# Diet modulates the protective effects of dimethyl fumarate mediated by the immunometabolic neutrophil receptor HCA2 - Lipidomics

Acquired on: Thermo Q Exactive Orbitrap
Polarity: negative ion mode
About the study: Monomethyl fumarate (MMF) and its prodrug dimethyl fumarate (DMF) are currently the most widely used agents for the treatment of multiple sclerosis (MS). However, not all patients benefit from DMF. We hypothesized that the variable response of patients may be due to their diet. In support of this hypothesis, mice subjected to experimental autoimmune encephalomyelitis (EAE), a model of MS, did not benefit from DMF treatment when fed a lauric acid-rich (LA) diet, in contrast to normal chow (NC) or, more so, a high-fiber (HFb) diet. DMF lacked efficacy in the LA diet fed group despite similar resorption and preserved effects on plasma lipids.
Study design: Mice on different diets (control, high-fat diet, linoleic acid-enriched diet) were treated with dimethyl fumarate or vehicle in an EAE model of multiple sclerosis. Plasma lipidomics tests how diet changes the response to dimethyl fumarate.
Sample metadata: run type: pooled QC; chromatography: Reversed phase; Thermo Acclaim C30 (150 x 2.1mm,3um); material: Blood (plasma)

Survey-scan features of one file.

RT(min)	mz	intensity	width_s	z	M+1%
5.79	293.1763	3.4e5	14	-	-
5.79	572.4363	1.8e5	18	-	-
5.79	547.9582	1.1e5	19	-	-
5.79	602.9145	1.1e5	102	-	-
5.83	409.3114	7.9e5	14	1	32
5.83	315.0418	3.1e5	12	-	-
5.83	588.8987	2.7e5	18	-	-
5.83	361.1638	2.6e5	14	-	-
5.83	520.9107	2.5e5	28	-	-
5.83	351.2523	2.1e5	7	-	-
5.83	325.1846	1.8e5	16	-	-
5.83	311.1691	1.3e5	18	-	-
5.83	378.1540	1.3e5	7	-	-
5.86	717.5199	7.1e5	10	1	50
5.86	657.4988	3.6e5	10	-	-
5.86	650.4404	3.4e5	10	-	-
5.86	590.4468	2.8e5	26	-	-
5.86	1410.7378	2.0e5	7	-	-
5.86	344.9982	1.2e5	9	-	-
5.86	501.3954	1.1e5	7	-	-
5.86	591.4241	9.4e4	7	-	-
5.86	578.8694	7.2e4	10	-	-
5.86	670.9021	7.0e4	63	-	-
5.91	865.5044	1.1e5	10	1	37
5.91	692.4144	1.0e5	14	-	-
5.91	896.3771	6.0e4	12	-	-
5.95	624.4258	5.8e5	12	1	37
5.95	564.4043	4.6e5	11	1	34
5.95	720.4839	1.6e5	14	1	40
5.95	593.4067	6.9e4	8	-	-
5.95	619.4229	6.7e4	9	1	47
5.95	660.4629	5.0e4	12	-	-
5.95	339.3271	3.9e4	8	-	-
5.95	1032.3518	3.8e4	9	1	34
5.98	1442.7816	6.6e4	9	1	75
5.98	964.3648	4.4e4	9	-	-
6.01	770.4996	1.2e5	13	1	47
6.01	1259.7134	4.7e4	9	1	75
6.04	1368.7658	1.7e5	14	1	76
6.04	575.4692	4.6e4	31	1	47
6.04	688.5034	4.5e4	8	1	37
6.04	642.4967	4.5e4	8	1	45
6.06	602.4474	4.3e5	11	1	33
6.06	490.3581	8.7e4	9	1	29
6.09	536.3887	2.2e5	14	1	43
6.09	655.4234	7.6e4	9	1	36
6.09	572.4366	6.6e4	11	-	-
6.09	573.4560	6.0e4	11	-	-
6.09	604.3769	6.0e4	14	1	37
6.09	806.5624	5.7e4	13	1	51
6.09	640.3693	4.6e4	7	1	39
6.12	560.4364	7.7e5	9	1	34
6.12	590.4471	3.4e5	9	1	34
6.12	842.5572	2.0e5	13	1	42
6.12	866.5571	7.3e4	14	1	45
6.12	551.4091	4.1e4	38	1	34
6.16	848.5348	8.0e4	10	1	45
6.16	633.4991	6.1e4	11	1	36
6.16	691.4581	4.2e4	12	1	40
6.18	746.4997	5.1e5	13	1	48
6.18	780.5471	4.0e5	11	1	55
6.18	686.4784	1.4e5	13	1	45
6.18	693.5205	1.0e5	11	1	43
6.18	841.5033	9.8e4	11	1	57
6.18	882.4753	5.8e4	13	1	44
6.18	814.4883	5.7e4	11	1	51
6.18	1550.8452	5.4e4	9	1	86
6.18	950.4625	4.6e4	12	1	51
6.22	1018.4498	4.8e4	11	-	-
6.22	669.3607	4.1e4	9	-	-
6.22	1086.4377	3.7e4	11	-	-
6.24	579.3913	3.0e5	9	1	35
6.24	705.5201	2.3e5	9	1	46
6.24	753.4574	1.9e5	11	1	39
6.24	645.4991	1.6e5	9	1	37
6.24	601.3735	8.5e4	9	1	44
6.24	818.5573	6.2e4	21	1	54
6.24	737.5483	4.6e4	11	1	51
6.24	647.3790	4.0e4	9	-	-
6.28	762.5093	1.2e5	13	-	-
6.28	1339.7055	7.2e4	9	1	71
6.28	672.4505	5.5e4	11	1	63
6.28	1004.1893	3.9e4	7	-	-
6.28	808.4257	3.8e4	9	-	-
6.31	1135.7071	4.9e4	14	1	86
6.31	1394.7810	4.1e4	13	1	84
6.31	530.4304	3.7e4	26	-	-
6.34	750.5371	6.2e5	11	1	54
6.34	779.4730	1.9e5	13	1	39
6.34	724.8741	6.8e4	62	-	-
6.34	819.5288	5.2e4	8	-	-
6.34	919.4605	4.7e4	10	2	78
6.34	597.3938	4.5e4	8	1	42
6.34	954.4979	4.0e4	8	-	-
6.37	704.5331	6.4e5	10	1	37
6.37	1534.8494	2.6e5	10	1	73
6.37	607.4226	2.0e5	10	1	45
6.37	740.5107	1.4e5	12	1	56
6.37	586.4520	1.0e5	17	-	-
6.37	911.4616	7.6e4	11	2	78
6.37	767.5284	5.4e4	13	1	44
6.37	1602.8370	5.2e4	8	1	98
6.37	769.5525	4.4e4	13	-	-
6.37	1670.8213	4.3e4	8	-	-
6.40	1119.7158	2.9e5	10	1	83
6.40	817.5043	1.6e5	15	-	-
6.40	903.4650	8.7e4	8	-	-
6.40	619.4225	8.3e4	10	1	52
6.40	637.4336	5.2e4	8	-	-
6.42	1356.7651	3.7e5	12	1	82
6.42	735.5308	2.5e5	10	1	37
6.42	1133.6953	1.1e5	10	1	77
6.42	1424.7524	9.3e4	8	1	68
6.42	885.4909	3.6e4	12	-	-
6.42	1492.7401	3.6e4	10	1	106
6.45	829.4889	3.7e5	10	1	44
6.45	616.4625	3.7e5	12	1	39
6.45	555.4634	2.7e5	12	1	36
6.45	675.5094	1.1e5	10	1	29
6.45	782.4995	8.2e4	10	1	49
6.45	503.4099	7.6e4	46	-	-
6.45	796.5150	7.1e4	18	1	54
6.45	623.4515	6.1e4	13	1	49
6.45	1269.7330	6.1e4	7	1	69
6.45	1323.7109	5.6e4	10	-	-
6.45	803.5185	4.0e4	12	1	52
6.45	965.4631	3.6e4	7	-	-
6.48	925.5233	1.7e5	15	1	54
6.48	903.9670	1.1e5	15	1	27
6.48	1324.7152	7.8e4	7	-	-
6.48	897.4767	6.6e4	8	1	69
6.48	944.4691	5.5e4	10	1	60
6.48	876.4817	5.3e4	11	1	60
6.48	947.5050	4.5e4	13	1	45
6.48	1365.9772	4.0e4	47	-	-
6.48	874.8639	4.0e4	8	-	-
6.48	1033.4519	3.6e4	5	-	-
6.50	854.4992	2.6e5	10	-	-
6.50	642.4397	2.4e5	10	1	35
6.50	1388.7913	1.7e5	10	1	94
6.50	710.4273	1.5e5	8	1	36
6.50	738.5091	1.5e5	10	1	47
6.50	846.4027	1.3e5	10	1	49
6.50	778.4147	1.2e5	10	1	43
6.50	577.4512	1.0e5	6	-	-
6.50	982.3774	8.2e4	10	1	35
6.50	914.3906	8.0e4	10	1	61
6.50	1050.3654	6.3e4	10	1	50
6.50	632.4103	5.9e4	6	-	-
6.50	479.4110	5.2e4	32	-	-
6.50	1035.6600	3.8e4	8	-	-
6.50	891.6819	3.7e4	10	-	-
6.50	731.5361	3.6e4	16	-	-
6.53	659.4299	9.0e4	10	1	40
6.56	857.5185	1.1e5	17	1	52
6.56	714.8451	3.8e4	59	-	-
6.58	872.5465	1.4e5	17	1	53
6.61	688.5380	2.0e5	9	1	39
6.61	805.4886	1.7e5	11	1	54
6.61	734.5439	1.5e5	8	-	-
6.61	724.5147	5.9e4	9	1	49
6.61	867.5198	5.4e4	14	-	-
6.61	636.4623	4.0e4	17	-	-
6.61	812.5238	3.8e4	8	-	-
6.64	761.5463	3.5e5	13	1	51
6.64	793.5041	1.7e5	17	1	48
6.64	638.4415	1.2e5	12	1	41
6.64	701.5246	1.1e5	13	1	47
6.64	474.3624	9.7e4	9	1	26
6.64	905.5207	9.4e4	9	1	51
6.64	578.4198	9.1e4	14	1	29
6.64	897.5214	4.9e4	9	1	76
6.66	1470.8111	1.1e5	9	1	99
6.66	520.3776	7.7e4	11	1	23
6.66	829.5339	7.3e4	13	1	45
6.66	646.8575	4.4e4	57	-	-
6.66	965.5096	3.7e4	11	1	60
6.69	686.4654	8.1e4	10	-	-
6.69	846.5300	6.0e4	16	1	45
6.69	890.4275	4.8e4	8	1	30
6.69	822.4416	4.2e4	10	-	-
6.71	1305.7544	3.0e5	10	1	69
6.71	1259.7479	9.6e4	10	1	76
6.71	1373.7418	8.0e4	11	1	75
6.71	1441.7308	5.8e4	8	1	56
6.71	600.4668	5.7e4	36	1	54
6.71	1509.7195	3.8e4	11	-	-
6.71	548.4096	3.5e4	8	-	-
6.74	529.4265	1.0e5	20	-	-
6.74	1444.7985	8.1e4	11	1	70
6.74	550.4248	6.2e4	14	1	31
6.74	610.4460	5.5e4	18	-	-
6.77	922.5617	2.1e5	12	1	58
6.77	901.5464	8.7e4	10	1	55
6.77	1321.6940	6.0e4	12	1	56
6.77	990.5498	3.8e4	12	-	-
6.79	830.4987	5.0e5	12	1	79
6.79	852.4806	1.2e5	12	1	50
6.79	920.4690	7.6e4	11	1	59
6.79	988.4562	5.9e4	11	1	67
